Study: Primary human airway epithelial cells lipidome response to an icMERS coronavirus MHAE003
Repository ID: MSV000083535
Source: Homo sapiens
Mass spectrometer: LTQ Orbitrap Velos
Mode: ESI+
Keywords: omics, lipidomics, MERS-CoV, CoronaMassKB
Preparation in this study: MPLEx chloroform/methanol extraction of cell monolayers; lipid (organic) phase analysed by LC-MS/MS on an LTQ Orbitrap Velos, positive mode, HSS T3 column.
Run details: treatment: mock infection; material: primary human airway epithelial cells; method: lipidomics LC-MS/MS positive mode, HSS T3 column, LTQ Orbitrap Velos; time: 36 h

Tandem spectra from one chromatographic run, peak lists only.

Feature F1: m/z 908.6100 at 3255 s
283.3144;229
305.2905;133
309.3449;135
390.3696;94
439.4494;111
497.4920;126
532.6652;100
583.9667;116
584.7760;1000
587.6135;102
629.4982;119
714.6594;104
721.6522;133
722.7911;812
723.6857;210
725.3037;208
746.7633;107
818.7378;106
848.8367;212
890.2815;156
891.0193;260
891.8423;424

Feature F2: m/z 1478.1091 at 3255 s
720.6664;948
732.6715;22
734.6917;127
746.7300;45
758.7086;1000
759.6350;26
772.6979;125
903.7875;61
941.7332;52
1419.2745;58

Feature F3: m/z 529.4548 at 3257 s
189.1392;117
203.1882;37
204.1452;62
205.2573;53
217.2536;44
219.2446;80
220.2120;164
237.2567;42
272.2606;49
384.8037;138
403.4642;84
413.3073;137
426.4609;54
455.5182;43
466.6581;126
472.5187;57
473.5200;266
493.6996;73
501.6808;44
510.5552;240
511.5715;1000
512.5005;214

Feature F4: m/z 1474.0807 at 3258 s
660.5357;21
714.7305;240
715.6931;226
716.7147;675
729.8796;22
730.8000;58
742.8302;44
746.8551;26
758.7058;1000
759.7293;404
760.7977;126
772.8312;43
773.8215;47
784.7999;45
941.9135;56
942.7778;30
1414.3812;32
1415.4425;42

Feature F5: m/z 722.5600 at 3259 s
184.0966;1000
185.0946;231
186.0985;40
227.2532;53
228.2286;29
255.2459;27
283.3352;61
284.3121;60
340.3615;22
364.2980;50
597.6176;210
598.5965;139
704.6803;33

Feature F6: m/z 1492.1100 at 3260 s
732.7129;792
733.7214;914
734.7560;213
746.7271;121
747.7451;127
748.7870;29
758.7269;848
759.7247;1000
760.7210;264
772.7877;108
773.7379;155
774.7646;25
915.8669;31
916.8101;55
917.8154;22
941.8605;50
942.8690;64
943.8385;21
1432.3322;71
1433.3468;48

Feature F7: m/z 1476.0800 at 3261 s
716.6283;216
717.7734;519
718.7866;557
730.7987;91
731.7657;125
732.7161;132
742.7629;90
743.8116;132
744.6448;143
756.7389;81
758.7224;885
759.8406;1000
760.7507;370
761.7528;73
772.7692;235
773.7561;100
774.7911;77
784.7305;167
941.7979;229
942.8687;232
1205.0763;81
1417.2986;154

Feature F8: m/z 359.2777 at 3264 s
89.0713;118
107.0837;84
121.0665;59
134.9775;1000
135.8768;27
173.1035;37
183.2223;44
197.1534;42
201.1980;55
213.1412;58
227.2161;35
247.0790;800
267.1799;68
283.2579;34
297.2691;56
301.1351;35
303.2476;36
323.3526;98
340.4206;33
341.3885;295
342.2770;70
349.7966;39

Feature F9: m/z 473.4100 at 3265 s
132.0976;331
134.9909;408
136.0027;142
136.9972;144
149.1086;21
177.0728;58
201.0292;38
247.0617;171
248.0804;222
249.1903;142
342.4223;451
350.7210;23
359.3795;134
360.2975;571
361.2646;1000
415.4878;25
417.3298;205
454.5125;125
455.5428;229
456.3441;35

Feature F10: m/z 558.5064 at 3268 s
229.2698;44
257.3000;62
284.3491;46
296.2343;53
396.6710;43
454.6795;40
468.6668;42
469.7210;147
471.5105;90
479.7290;65
481.7690;37
484.6992;49
495.6823;60
497.6040;162
498.6928;80
502.5751;120
511.7071;138
512.6740;50
521.5958;59
539.7109;1000
540.6060;549
541.5672;207

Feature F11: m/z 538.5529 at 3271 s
268.2782;27
281.1171;29
282.2541;35
283.1912;30
310.3753;37
482.4323;35
503.6638;23
505.2763;103
519.9914;36
520.6493;437
521.4683;1000
522.4886;32

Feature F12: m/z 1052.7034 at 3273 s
548.6278;388
549.3805;20
566.6240;116
650.4017;20
710.8445;46
728.8660;40
872.8566;80
890.8000;132
894.7847;39
1034.8719;1000
1035.9032;34
1036.5472;25

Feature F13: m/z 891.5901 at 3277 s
583.5167;21
607.4868;39
631.7406;181
758.6981;153
759.7229;285
760.6860;1000
779.8358;21
873.7764;137
874.6655;25

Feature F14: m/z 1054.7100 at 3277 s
269.1938;39
283.3184;25
310.3171;48
454.4123;25
548.6606;53
549.6799;186
550.6674;63
554.6909;28
568.8524;60
710.7408;30
711.6504;47
712.6724;71
811.9677;29
841.7456;26
874.8719;95
890.8894;37
891.7804;27
892.8522;100
942.9590;32
1022.9990;31
1036.8356;1000
1037.6599;35

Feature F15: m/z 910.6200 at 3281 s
282.9798;41
335.3376;39
364.3643;138
390.3964;120
575.6171;86
583.7544;51
599.6183;48
605.7194;78
628.4681;38
630.7756;50
650.6367;75
651.7188;77
670.5669;66
716.6671;523
723.6841;97
724.6361;1000
725.6017;106
740.7092;143
850.5157;65
852.7864;253
878.7880;85
892.9789;209

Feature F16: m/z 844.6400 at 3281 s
184.1490;538
185.1636;85
246.2613;106
533.7575;78
562.3608;82
589.6537;121
603.8651;69
632.7480;101
649.6416;96
657.3817;136
658.7943;134
659.7427;1000
703.9188;106
732.8484;97
746.7352;86
759.8313;416
784.8435;81
786.1246;195
786.8518;561
812.8042;155
826.8370;459
827.6226;138

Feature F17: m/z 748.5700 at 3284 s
184.0374;1000
185.0034;301
186.0065;92
359.3085;79
388.3744;22
390.3492;254
623.6858;24
624.6354;103
730.6880;93

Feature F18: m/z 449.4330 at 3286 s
123.0628;83
151.1808;89
179.1270;85
183.1172;91
197.1475;87
207.1891;83
211.1712;116
225.1457;161
239.1725;193
253.2326;163
267.2273;227
281.2462;230
295.2453;216
309.2901;241
323.3021;267
337.3218;164
351.3492;188
365.3454;298
379.3882;166
393.3864;157
403.4606;165
431.4724;1000

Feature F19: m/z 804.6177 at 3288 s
184.0641;1000
246.1993;60
247.1900;32
397.4067;90
502.6845;21
504.4296;36
540.4990;27
549.7325;70
605.7055;162
617.9200;43
619.0501;39
619.7017;395
620.7271;38
621.6562;47
663.6949;26
674.7845;29
716.4862;22
744.7896;51
745.6388;490
746.7058;69
786.8350;313
787.8658;55

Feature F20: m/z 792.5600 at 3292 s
184.0438;56
605.6949;129
606.7199;186
607.6656;1000

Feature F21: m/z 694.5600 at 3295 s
124.9994;50
184.0726;1000
185.0763;257
186.0770;110

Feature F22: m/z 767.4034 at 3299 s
184.0760;124
393.4470;25
625.6917;264
626.6349;1000
627.2863;45
669.6770;33
748.7968;23
749.8660;75
750.5131;502

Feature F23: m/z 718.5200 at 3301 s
184.0320;1000
185.0357;186
185.9950;33
476.3833;29
477.3885;40
575.6029;29
576.6040;287
577.6018;115

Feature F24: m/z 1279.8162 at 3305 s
491.5485;73
494.4261;63
648.1548;73
664.2416;80
703.3639;101
742.8209;84
758.9517;156
772.7954;81
782.8179;67
784.8751;509
791.6266;171
987.1660;87
987.7931;144
988.9945;1000
995.5916;84
1023.7699;165
1054.8986;67
1110.3827;68
1168.1671;77
1190.5239;91
1220.4863;110
1261.9087;85

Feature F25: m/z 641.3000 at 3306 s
267.2621;494
289.2628;22
339.9984;199
341.2318;22
379.3050;25
452.5322;22
480.4498;22
510.6115;39
528.4529;26
529.4642;31
566.5326;21
583.6035;48
584.5147;211
585.4892;428
594.5694;48
604.7808;27
605.7946;27
621.4313;21
622.7335;540
624.0742;1000
624.9003;45

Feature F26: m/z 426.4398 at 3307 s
126.1504;25
142.9785;29
156.1386;47
184.1346;26
231.1562;49
259.0956;478
259.7667;27
272.2989;26
273.1644;35
283.3465;34
307.1709;30
324.2543;23
342.3766;49
367.4085;56
371.4391;40
381.4206;43
391.4613;124
396.4259;157
397.1359;58
408.4905;1000
409.3203;342
410.2159;40

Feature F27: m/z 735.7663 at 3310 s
125.9815;21
156.0379;21
184.0728;620
185.0768;58
186.0760;45
221.2191;23
365.4113;23
367.8957;21
368.3877;1000
369.3912;977
374.9265;24
384.2794;21
396.7811;25
419.0521;20
462.5374;23
465.8237;23
500.9514;26
514.5645;24
524.3619;24
636.2370;27
698.3881;31
725.7039;23

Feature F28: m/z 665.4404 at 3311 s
309.3466;66
342.2429;56
371.1280;94
459.4951;55
524.6244;78
552.2856;197
553.5590;122
580.4929;126
581.6094;106
605.4220;62
606.6451;84
607.6017;104
608.5059;927
609.5410;1000
618.9708;97
619.7708;63
629.5833;63
630.7143;106
633.8811;52
646.7341;515
647.6518;607
648.6016;213

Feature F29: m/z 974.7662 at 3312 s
368.3876;97
383.1395;50
439.2022;344
495.2641;1000
551.3268;481
607.3887;88

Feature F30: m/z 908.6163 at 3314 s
227.2691;176
249.2772;181
309.3784;384
311.1487;519
445.2563;199
538.6808;248
549.6429;389
588.8762;191
630.2289;443
724.7772;182
729.9569;187
766.7255;200
769.6261;296
814.9677;220
821.7823;212
847.9204;167
859.0327;168
863.3328;259
872.8090;208
889.8801;164
890.9963;1000
891.7781;190

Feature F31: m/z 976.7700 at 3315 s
281.2309;125
309.2904;165
368.4140;22
369.3935;32
495.3188;27
496.4221;55
497.3545;24
551.4351;101
552.4319;231
553.4172;147
607.4896;401
608.5315;1000
609.4886;805
610.1840;21

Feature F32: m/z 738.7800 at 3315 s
95.0855;94
120.9658;482
137.9919;57
146.9814;744
164.0076;1000
168.0098;54
170.8676;61
184.0725;476
185.0768;80
222.9573;56
279.2652;161
369.3889;70
533.4916;135
551.0712;60
555.4723;129
575.5018;754
597.4847;892
633.2777;57
644.2588;56
679.4640;370
680.9788;62
695.4637;122

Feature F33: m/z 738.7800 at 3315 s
368.4520;331
369.4224;939
370.4474;1000
371.4378;371
597.6174;169
615.7591;20
679.5984;381
680.6016;42
695.5319;275
696.5896;21
720.8383;65

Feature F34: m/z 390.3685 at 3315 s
115.8969;28
144.1086;26
152.8493;30
177.1492;29
199.0360;30
237.0831;30
247.0619;26
289.0123;29
292.2987;385
306.1761;46
346.0860;29
390.3698;1000

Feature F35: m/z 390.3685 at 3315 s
137.0995;320
179.2211;267
223.2163;175
236.9304;184
294.2133;225
302.1626;117
306.1783;1000
307.2612;630
310.3007;211
314.6809;134
330.3338;131
331.2557;161
333.3479;268
334.3281;130
344.3016;178
347.4108;228
348.3641;888
359.3762;532
373.3379;489

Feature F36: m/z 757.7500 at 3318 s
184.0740;1000
520.5231;21
739.9578;22

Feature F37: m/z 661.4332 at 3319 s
203.1163;1000
549.3405;36
605.4443;602
606.1450;31
642.7858;27
643.6857;103

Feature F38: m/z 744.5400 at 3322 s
184.0705;119
184.9857;24
601.6476;92
602.6901;158
603.6444;1000
604.4098;51

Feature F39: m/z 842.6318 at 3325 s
184.0724;169
655.7212;86
656.7678;146
657.7057;1000
661.6100;25
783.2356;22
784.7242;121
824.8622;56

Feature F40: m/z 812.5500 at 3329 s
184.0305;652
184.9972;119
186.1095;61
207.9273;380
454.3344;43
605.6311;422
627.6422;1000
645.6895;27
671.6942;27
714.7225;160
725.6138;391
754.6556;20
794.7076;49

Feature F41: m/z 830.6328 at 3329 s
184.0045;639
246.0399;120
247.0560;51
505.3872;41
575.6272;588
631.6672;57
643.6331;76
644.7921;114
645.7104;909
646.9404;46
647.5726;131
688.5317;40
718.6556;125
732.8574;65
743.6908;154
770.7544;128
771.6377;1000
772.8251;263
786.9352;63
811.9429;40
812.8966;410
813.9395;124

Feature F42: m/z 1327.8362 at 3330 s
309.3845;106
353.2418;62
426.8586;92
556.0069;58
561.7649;57
610.6589;72
718.7410;71
746.7789;257
758.7172;55
772.6605;1000
778.7893;63
784.9213;63
786.6793;100
787.8271;59
1036.9811;824
1126.3972;57
1199.0917;81
1239.1498;52
1256.8918;49
1267.2448;56
1296.1484;50
1310.1886;73

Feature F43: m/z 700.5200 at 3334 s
310.3415;22
335.3115;171
336.3000;258
337.2604;137
364.3244;812
365.2966;1000
366.2927;534
390.3128;93
391.3391;128
392.3556;63
559.6829;23
681.6384;168
682.6412;381

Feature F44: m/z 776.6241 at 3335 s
95.0854;56
97.1008;37
109.1010;26
111.1169;21
121.1009;31
184.0726;1000
185.0762;325
186.0769;283
187.0805;66
263.2368;31
591.5351;36

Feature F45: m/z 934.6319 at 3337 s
332.1985;158
375.2930;171
565.4630;194
572.5256;170
585.6682;166
605.4733;175
611.7297;469
614.1880;187
629.6888;162
636.4128;155
694.4724;204
748.8024;276
749.7930;160
767.6404;271
858.9659;258
874.9840;514
876.9343;226
890.3687;258
899.9142;262
916.2042;351
916.9501;1000
917.8523;228

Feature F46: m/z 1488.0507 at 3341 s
335.3117;74
364.2908;220
605.5901;376
698.6732;754
703.8752;63
704.7621;170
716.7250;610
718.7476;83
719.6839;151
730.7910;160
742.7419;142
746.7627;119
758.6344;77
768.7816;155
769.9028;112
772.6837;1000
784.9126;98
786.7128;78
967.6732;78
1012.8657;255
1428.6818;65
1429.4557;65

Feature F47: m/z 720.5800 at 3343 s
184.0832;1000
185.0333;214
186.0081;36
677.5537;107

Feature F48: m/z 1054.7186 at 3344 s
550.7257;196
568.6470;1000
569.4047;24
730.0714;26
730.7921;119
892.7059;298
1036.8807;58

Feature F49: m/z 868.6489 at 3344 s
184.1781;202
613.6821;82
627.8181;114
629.8619;81
673.9316;104
674.6390;112
683.7968;515
697.9478;84
727.7153;90
737.6892;61
750.6814;97
757.0880;100
781.5176;123
783.9241;65
809.7672;107
810.7521;1000
811.7981;90
822.7703;78
836.8241;155
849.7996;62
850.9641;574
851.9514;99

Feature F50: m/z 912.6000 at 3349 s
283.1706;46
307.3434;72
309.2961;59
338.2322;35
352.1080;52
587.8640;42
588.5779;61
652.7137;69
657.6133;54
718.6132;631
726.5774;49
727.9127;43
785.8185;39
799.8136;36
800.8029;45
852.8317;57
854.1359;84
854.7828;1000
880.8428;151
893.9310;49
894.7953;219
895.8622;113

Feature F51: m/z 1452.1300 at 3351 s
716.7551;58
717.8741;100
718.7234;1000
719.7072;40
732.7365;114
733.8698;25
734.7272;655
735.7384;98
748.7301;120
901.7220;39
917.8059;97
1393.2981;54

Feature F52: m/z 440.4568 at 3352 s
97.1006;82
99.1171;48
101.0603;47
184.1682;81
184.2051;58
195.8731;44
212.2365;59
226.2173;59
254.2453;56
296.3299;143
300.3253;103
310.3463;69
328.0819;69
328.3570;473
338.3769;90
340.3882;60
354.3726;95
366.3713;1000
395.3644;42
410.4300;86
422.4344;531
424.2384;41

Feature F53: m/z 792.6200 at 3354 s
184.0660;73
264.2798;110
605.6808;134
606.6802;181
607.6714;1000
608.4363;32
612.8094;265
614.8199;30
630.6932;68
651.6532;123
734.7965;52
774.9163;28

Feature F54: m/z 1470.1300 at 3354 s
734.7455;910
735.7388;1000
736.7040;217
748.7500;132
749.7681;153
750.7543;32
917.7417;39
918.8418;61
1410.3678;44
1411.3828;24

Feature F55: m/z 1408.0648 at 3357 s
692.5612;48
734.7726;1000
736.2095;193
810.7954;76
979.1479;69
1156.0244;109

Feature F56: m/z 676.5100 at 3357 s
95.0852;54
109.1014;42
121.1010;42
167.0766;34
184.0732;39
220.2125;36
230.9057;34
239.9977;31
253.1470;32
266.2840;64
267.2873;100
307.2640;51
311.2569;655
312.2607;1000
313.2637;558
364.2598;49
365.2629;109
366.2678;72
383.4062;47
421.7595;33
471.9733;35
587.7673;30

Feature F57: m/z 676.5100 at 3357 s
311.2732;132
312.2746;212
313.2835;133
364.3068;657
365.3037;1000
366.3079;607
535.5767;63
657.6436;34
658.6249;278

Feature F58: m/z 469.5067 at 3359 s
167.1705;36
203.1646;53
217.2386;74
227.1579;27
245.2714;38
255.2619;57
259.2935;49
283.2770;27
287.2469;38
301.3035;49
332.1641;68
367.4198;29
368.4064;36
381.7647;44
409.4718;30
410.4780;40
413.3686;125
433.4820;51
437.9398;33
449.5134;36
451.5545;594
452.5069;1000

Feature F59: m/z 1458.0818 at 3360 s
575.7631;221
601.5880;264
644.8589;69
716.7684;342
720.8595;68
721.7878;297
723.0818;146
723.8759;149
732.7448;112
734.7607;1000
735.6749;162
736.7365;133
737.8996;95
739.1324;133
742.7806;73
782.7336;144
784.9742;278
811.7345;108
918.7454;101
1399.3500;78
1400.1248;88
1448.5409;101

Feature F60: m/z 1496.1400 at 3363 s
734.7653;849
735.7131;912
736.7106;200
748.7217;115
749.8279;153
750.7670;22
760.7506;874
761.7089;1000
762.6975;231
774.7515;137
775.7393;153
776.7967;35
917.7855;40
918.7620;58
943.7590;44
944.7975;81
1436.3181;90
1437.3341;42

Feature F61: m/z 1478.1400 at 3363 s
716.6667;27
717.8426;70
718.6892;1000
719.7166;41
732.7113;138
734.7035;375
735.6997;159
736.7519;42
742.6608;158
743.7010;158
744.7205;499
748.6670;79
758.7213;70
759.7819;30
760.7037;638
761.6611;45
774.6940;153
901.6747;23
917.7797;47
943.7031;96
1418.4917;28
1419.4225;78

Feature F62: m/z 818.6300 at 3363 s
184.0373;60
631.7880;106
632.7519;180
633.7299;1000
635.0436;28
677.7528;33
759.4396;31
760.7777;150
800.8317;52

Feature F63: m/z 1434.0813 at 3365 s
577.6506;54
636.6731;30
716.5963;415
718.5610;190
730.8077;57
732.9515;115
734.6263;80
744.9960;122
760.7697;1000
899.6727;36
901.8958;158
